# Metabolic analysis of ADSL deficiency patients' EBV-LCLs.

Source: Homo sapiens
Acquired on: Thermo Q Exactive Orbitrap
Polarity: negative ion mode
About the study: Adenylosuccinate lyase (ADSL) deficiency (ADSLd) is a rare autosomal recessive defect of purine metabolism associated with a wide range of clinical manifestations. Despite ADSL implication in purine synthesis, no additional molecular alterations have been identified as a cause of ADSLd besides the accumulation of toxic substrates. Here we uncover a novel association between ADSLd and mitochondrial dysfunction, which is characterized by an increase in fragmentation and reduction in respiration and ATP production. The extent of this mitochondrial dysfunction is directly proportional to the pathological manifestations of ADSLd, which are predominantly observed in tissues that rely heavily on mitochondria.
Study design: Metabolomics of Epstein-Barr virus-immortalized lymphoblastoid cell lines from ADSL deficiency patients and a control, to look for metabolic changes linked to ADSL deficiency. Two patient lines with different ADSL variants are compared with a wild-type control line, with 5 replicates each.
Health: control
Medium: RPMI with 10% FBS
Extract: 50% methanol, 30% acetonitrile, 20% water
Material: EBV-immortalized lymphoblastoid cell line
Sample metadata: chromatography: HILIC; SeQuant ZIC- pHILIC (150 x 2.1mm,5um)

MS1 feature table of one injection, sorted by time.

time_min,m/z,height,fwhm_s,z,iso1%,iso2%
2.47,444.199,1.0e5,21,-,-,-
2.47,743.543,5.7e4,9,-,-,-
2.47,283.256,5.0e4,8,-,-,-
2.49,279.233,1.9e5,24,1,13,-
2.49,74.991,1.6e5,24,-,-,-
2.49,99.082,6.7e4,16,-,-,-
2.49,747.519,5.3e4,10,-,-,-
2.49,88.004,5.3e4,10,-,-,-
2.51,199.007,2.7e5,15,-,-,-
2.51,164.083,2.1e5,15,-,-,-
2.51,386.183,1.4e5,13,-,-,-
2.51,330.172,1.3e5,16,-,-,-
2.51,337.906,1.3e5,20,-,-,-
2.51,788.546,1.1e5,11,-,-,-
2.51,774.545,1.0e5,5,-,-,-
2.51,169.066,9.5e4,21,-,-,-
2.51,793.547,7.9e4,6,-,-,-
2.51,325.156,7.2e4,16,-,-,-
2.51,210.114,5.8e4,14,-,-,-
2.53,129.019,5.6e5,10,-,-,-
2.53,238.109,5.4e5,13,1,16,-
2.53,214.833,5.3e5,8,-,-,-
2.53,212.835,4.9e5,10,-,-,-
2.53,116.935,4.8e5,8,-,-,-
2.53,132.929,4.8e5,9,-,-,-
2.53,141.067,4.6e5,13,-,-,-
2.53,242.176,4.6e5,6,-,-,-
2.53,100.041,3.9e5,269,-,-,-
2.53,152.072,2.5e5,9,-,-,-
2.53,307.167,2.0e5,19,-,-,-
2.53,216.830,1.8e5,13,-,-,-
2.53,381.204,1.8e5,15,-,-,-
2.53,764.565,1.6e5,14,1,43,-
2.53,177.092,1.4e5,113,-,-,-
2.53,205.867,1.1e5,4,-,-,-
2.53,149.061,1.1e5,16,-,-,-
2.53,185.118,1.1e5,19,-,-,-
2.53,252.135,1.0e5,7,-,-,-
2.53,748.529,9.9e4,8,-,-,-
2.53,492.347,8.7e4,5,-,-,-
